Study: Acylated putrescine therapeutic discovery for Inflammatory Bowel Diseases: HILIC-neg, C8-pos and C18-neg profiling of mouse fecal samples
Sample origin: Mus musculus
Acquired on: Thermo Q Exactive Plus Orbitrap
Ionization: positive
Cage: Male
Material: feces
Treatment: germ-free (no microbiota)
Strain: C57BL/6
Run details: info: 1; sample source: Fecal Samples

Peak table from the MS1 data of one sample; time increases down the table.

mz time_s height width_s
810.731 508 8.4e5 4
572.503 508 5.9e5 5
585.691 508 4.9e5 3
547.490 508 3.4e5 4
832.713 508 2.9e5 5
562.482 508 2.6e5 5
574.935 508 2.5e5 5
770.567 508 2.3e5 6
709.465 508 3.2e5 4
691.005 508 2.5e5 3
774.242 508 1.2e6 8
632.971 508 8.4e5 7
574.435 508 7.7e5 8
822.606 508 5.1e5 7
669.493 508 4.7e5 1
837.281 508 4.0e5 7
574.685 509 6.0e5 5
679.999 509 3.4e5 6
822.940 509 6.5e5 8
621.462 509 6.1e5 5
512.503 509 3.7e5 5
637.401 509 2.1e5 5
702.764 509 2.0e5 6
574.184 509 1.3e6 7
759.232 510 1.3e6 9
680.250 510 5.2e5 5
537.394 510 9.0e5 4
573.933 510 7.7e5 9
886.314 510 2.6e5 8
611.209 510 4.3e5 3
395.366 510 3.2e5 7
611.407 510 2.0e5 5
669.744 510 2.7e5 9
532.438 511 9.8e5 4
610.958 511 5.9e5 8
696.648 511 3.6e5 5
668.993 511 3.6e5 5
546.454 511 3.1e5 4
807.930 511 5.6e5 9
646.980 511 4.7e5 8
515.411 511 3.7e5 4
849.540 511 3.2e5 3
823.609 511 2.6e5 8
871.304 511 2.2e5 7
716.521 512 9.7e5 4
658.237 512 7.2e5 8
610.456 512 5.8e5 7
669.244 512 5.3e5 8
577.518 512 4.6e5 5
854.573 512 4.2e5 4
666.638 512 2.8e5 5
697.652 512 2.1e5 5
610.707 512 8.4e5 8
621.964 512 6.3e5 8
848.537 512 6.1e5 3
865.527 512 3.6e5 4
398.761 512 3.3e5 3
577.425 512 2.1e5 4
804.549 512 7.8e5 3
808.265 512 7.1e5 8
658.739 512 2.8e5 6
857.297 512 3.1e5 7
793.255 513 7.0e5 6
657.986 513 4.4e5 6
805.553 513 3.5e5 3
871.973 513 3.0e5 6
793.924 513 5.6e5 9
808.602 513 4.6e5 8
733.574 513 2.7e5 3
740.521 513 2.1e5 4
599.701 513 7.5e5 7
647.482 513 6.1e5 6
599.952 513 5.0e5 9
564.535 514 3.5e5 3
647.983 514 2.2e5 4
793.589 514 8.3e5 8
647.231 514 6.7e5 7
560.500 514 5.9e5 4
586.437 514 4.8e5 3
586.516 514 3.8e5 5
568.565 514 3.6e5 3
856.628 514 2.7e5 5
694.510 514 2.3e5 2
673.550 514 2.2e5 3
587.463 514 1.1e6 4
582.508 514 7.6e5 4
728.617 514 6.4e5 3
779.583 514 5.2e5 9
599.448 514 4.3e5 10
615.497 514 4.4e5 3
842.622 514 4.3e5 6
694.761 514 3.6e5 3
600.203 514 3.3e5 5
589.196 515 4.5e5 7
841.953 515 3.1e5 8
594.508 515 2.6e5 5
705.767 515 2.5e5 8
856.963 515 3.6e5 7
623.385 515 2.6e5 3
778.580 515 1.0e6 8
636.224 515 7.8e5 9
635.974 515 4.6e5 7
601.494 515 2.3e5 4
588.695 516 9.4e5 8
746.568 516 5.5e5 5
683.754 516 3.8e5 7
777.547 516 2.3e5 3
778.914 516 1.3e6 9
537.535 517 5.5e5 4
683.504 517 2.3e5 8
747.571 517 2.3e5 5
588.444 517 6.6e5 9
636.475 517 4.7e5 7
941.616 517 3.1e5 4
684.005 517 3.2e5 8
625.469 518 4.6e5 8
672.999 518 3.9e5 7
614.462 519 5.0e5 7
827.278 519 3.0e5 8
625.218 519 6.1e5 8
279.231 519 5.4e5 11
450.430 519 3.1e5 3
455.385 519 2.6e5 3
624.967 519 4.6e5 9
661.491 519 3.3e5 8
812.603 519 3.2e5 5
409.382 519 5.4e5 6
754.633 519 3.0e5 3
874.553 519 3.0e5 4
625.423 519 2.6e5 6
742.537 520 5.3e5 5
561.487 520 4.1e5 3
672.497 520 3.0e5 8
614.713 520 2.7e5 6
625.720 520 2.6e5 9
578.514 520 3.8e5 5
861.636 520 3.0e5 9
662.243 520 2.5e5 7
812.937 520 6.3e5 7
787.593 520 5.5e5 5
672.748 520 4.4e5 7
613.961 520 4.4e5 9
798.931 520 3.9e5 7
876.311 520 2.8e5 6
808.583 521 8.2e5 5
661.992 521 4.3e5 6
614.212 521 6.7e5 8
756.550 521 6.6e5 4
813.271 521 4.3e5 9
790.639 521 8.5e5 4
661.742 521 5.2e5 6
880.589 521 3.1e5 3
876.645 521 2.5e5 6
603.534 521 2.2e5 4
766.536 521 2.2e5 3
812.623 522 9.7e5 4
650.735 522 5.2e5 8
603.707 522 3.3e5 8
861.970 522 2.4e5 7
698.265 522 2.3e5 7
603.205 523 9.4e5 8
797.927 523 6.6e5 8
709.271 523 2.6e5 7
602.954 523 6.1e5 9
650.986 523 4.8e5 8
904.590 523 3.4e5 4
640.230 523 2.6e5 9
651.236 523 2.5e5 8
639.979 523 3.9e5 8
687.510 523 2.7e5 6
599.406 524 7.7e5 5
803.562 524 3.5e5 3
707.557 524 3.0e5 3
627.534 524 2.1e5 4
650.484 524 3.8e5 9
639.728 524 4.8e5 9
687.008 524 2.1e5 8
564.534 525 4.9e5 4
600.410 525 3.2e5 5
526.519 525 2.4e5 6
586.517 525 2.2e5 4
772.584 525 6.4e5 4
628.471 525 4.1e5 7
563.464 525 6.0e5 6
846.625 525 2.2e5 7
622.539 525 5.3e5 5
770.613 525 2.9e5 4
832.619 525 2.8e5 9
629.453 526 5.8e5 5
558.508 526 3.4e5 5
687.258 526 3.2e5 9
676.001 526 2.4e5 9
553.436 526 9.6e5 4
792.594 526 5.4e5 4
628.722 526 5.3e5 7
551.424 526 4.8e5 7
628.973 526 3.7e5 8
637.457 526 3.1e5 5
967.631 526 2.5e5 4
748.526 526 2.9e5 3
623.543 526 2.4e5 5
831.950 527 2.6e5 8
676.503 527 3.0e5 6
676.252 527 3.9e5 9
629.224 527 2.4e5 5
817.943 528 4.6e5 8
617.715 528 7.3e5 9
664.994 528 2.3e5 8
665.245 529 3.8e5 8
281.247 529 6.9e5 4
559.469 529 6.9e5 3
617.966 529 5.3e5 9
263.236 529 4.9e5 5
601.476 529 3.5e5 3
537.487 529 9.4e5 4
654.238 529 4.5e5 7
596.522 529 2.4e5 4
665.531 529 8.8e5 4
568.529 529 4.1e5 4
850.553 529 3.7e5 2
653.988 529 3.6e5 5
796.625 529 2.4e5 3
788.548 529 2.1e5 6
511.471 529 2.1e5 9
742.573 530 8.6e5 3
810.599 530 7.2e5 7
617.465 530 5.2e5 9
744.588 530 4.1e5 5
700.526 530 2.8e5 3
701.768 530 2.6e5 8
665.747 530 2.2e5 8
817.274 530 4.9e5 8
663.494 530 4.8e5 4
866.306 530 2.7e5 6
665.497 530 4.0e5 9
654.740 530 2.1e5 8
724.525 531 1.1e6 4
718.536 531 4.5e5 4
811.603 531 4.1e5 6
818.277 531 3.3e5 6
745.592 531 2.4e5 4
664.496 531 2.3e5 4
661.534 531 2.0e5 3
658.539 531 6.4e5 3
702.020 531 2.1e5 7
692.403 532 5.4e5 5
683.501 532 4.4e5 5
676.567 532 8.3e5 4
768.578 532 7.5e5 4
643.231 532 5.3e5 7
366.139 532 4.7e5 7
678.543 532 4.3e5 4
660.576 532 3.1e5 6
851.297 532 2.3e5 6
566.550 532 3.8e5 3
692.560 532 2.4e5 5
594.241 532 2.2e5 3
680.005 532 3.6e5 7
716.616 532 2.9e5 4
679.754 532 2.7e5 8
769.452 532 2.5e5 3
707.480 532 2.4e5 3
866.641 532 2.2e5 7
836.955 533 5.0e5 7
701.463 533 3.5e5 4
690.762 533 3.4e5 5
632.226 533 6.3e5 7
643.482 533 4.9e5 4
643.734 533 2.5e5 7
772.627 533 7.7e5 4
631.975 533 5.1e5 7
591.439 533 4.2e5 6
837.291 533 3.9e5 7
642.980 533 3.6e5 7
514.518 533 2.6e5 3
679.504 533 2.3e5 7
339.288 533 2.2e5 3
690.509 533 2.1e5 5
842.670 534 8.2e5 4
580.529 534 2.5e5 3
584.524 534 1.2e6 4
836.622 534 4.3e5 5
773.631 534 4.2e5 4
585.485 534 4.0e5 3
423.398 534 3.4e5 4
578.431 534 2.3e5 4
794.610 535 1.1e6 4
864.652 535 1.1e6 3
563.502 535 7.4e5 4
843.673 535 4.6e5 3
669.000 535 2.7e5 5
589.479 535 8.7e5 5
705.411 535 5.4e5 3
668.749 535 3.4e5 6
594.544 535 2.7e5 4
598.539 535 2.1e5 3
385.382 535 4.2e5 6
826.636 536 2.3e5 4
668.497 536 2.2e5 5
602.425 537 6.5e5 6
834.599 537 2.9e5 4
837.624 537 2.3e5 7
622.539 537 2.8e5 4
792.588 537 2.8e5 3
814.504 537 2.5e5 5
657.993 537 2.4e5 7
613.422 537 9.9e5 4
750.542 537 5.1e5 4
627.495 537 4.5e5 3
610.482 537 4.0e5 4
657.742 537 3.6e5 7
523.508 538 1.1e6 4
361.326 538 5.0e5 7
545.490 538 4.8e5 4
381.297 538 3.6e5 7
554.550 538 3.3e5 4
449.153 538 2.8e5 8
809.584 538 7.9e5 4
505.497 538 4.1e5 4
577.479 538 2.5e5 5
353.265 539 4.4e5 8
744.552 539 1.1e6 4
306.276 539 4.3e5 7
278.245 539 2.5e5 14
876.569 539 2.1e5 4
770.603 539 2.1e5 4
718.572 540 3.8e5 4
832.581 540 3.1e5 3
726.542 540 2.7e5 5
568.566 540 3.0e5 4
768.552 540 8.7e5 4
720.589 540 3.8e5 4
646.486 540 3.2e5 7
852.652 540 2.4e5 2
590.548 540 2.4e5 3
647.237 540 2.6e5 4
683.260 541 2.5e5 6
646.987 541 4.1e5 7
856.303 541 2.8e5 8
566.550 542 2.8e5 4
855.969 542 2.5e5 5
651.566 542 4.9e5 4
677.466 542 2.2e5 4
646.736 543 5.2e5 8
593.513 543 5.2e5 3
550.217 543 2.1e5 3
626.561 543 6.6e5 4
659.502 543 2.4e5 4
612.590 543 2.3e5 4
983.873 543 7.7e5 3
660.996 543 2.5e5 7
774.599 544 4.0e5 4
366.139 544 3.5e5 4
614.552 544 3.2e5 7
661.246 544 3.1e5 8
672.252 544 2.5e5 8
699.412 545 4.4e5 3
565.566 545 9.8e5 4
790.558 545 3.7e5 6
661.497 546 2.7e5 9
631.411 547 2.1e5 3
399.398 547 7.6e5 5
828.519 547 4.4e5 4
746.604 547 6.6e5 5
554.461 547 5.9e5 3
745.592 547 4.6e5 4
592.447 547 3.1e5 4
569.432 547 3.0e5 3
475.414 548 1.0e6 3
744.588 548 9.1e5 4
762.599 548 1.1e6 4
770.567 548 4.2e5 4
578.529 548 3.5e5 5
589.529 548 2.5e5 3
531.476 548 2.5e5 3
656.617 548 5.3e5 4
665.509 548 4.1e5 3
419.351 548 3.4e5 3
624.498 548 3.2e5 6
478.461 548 2.8e5 4
579.532 548 2.2e5 5
752.559 549 2.6e5 4
509.528 550 2.2e5 4
619.528 550 1.2e6 4
660.555 550 3.7e5 4
703.481 550 3.0e5 3
337.272 550 1.3e6 3
552.505 550 6.9e5 5
677.581 550 4.8e5 4
687.014 551 2.4e5 2
563.444 551 2.1e5 3
736.541 551 3.9e5 4
730.633 551 3.5e5 4
676.008 551 2.9e5 5
708.509 551 3.7e5 4
713.607 551 3.1e5 4
607.390 551 2.7e5 2
701.407 552 4.6e5 6
674.438 552 4.3e5 3
1000.786 552 4.2e5 3
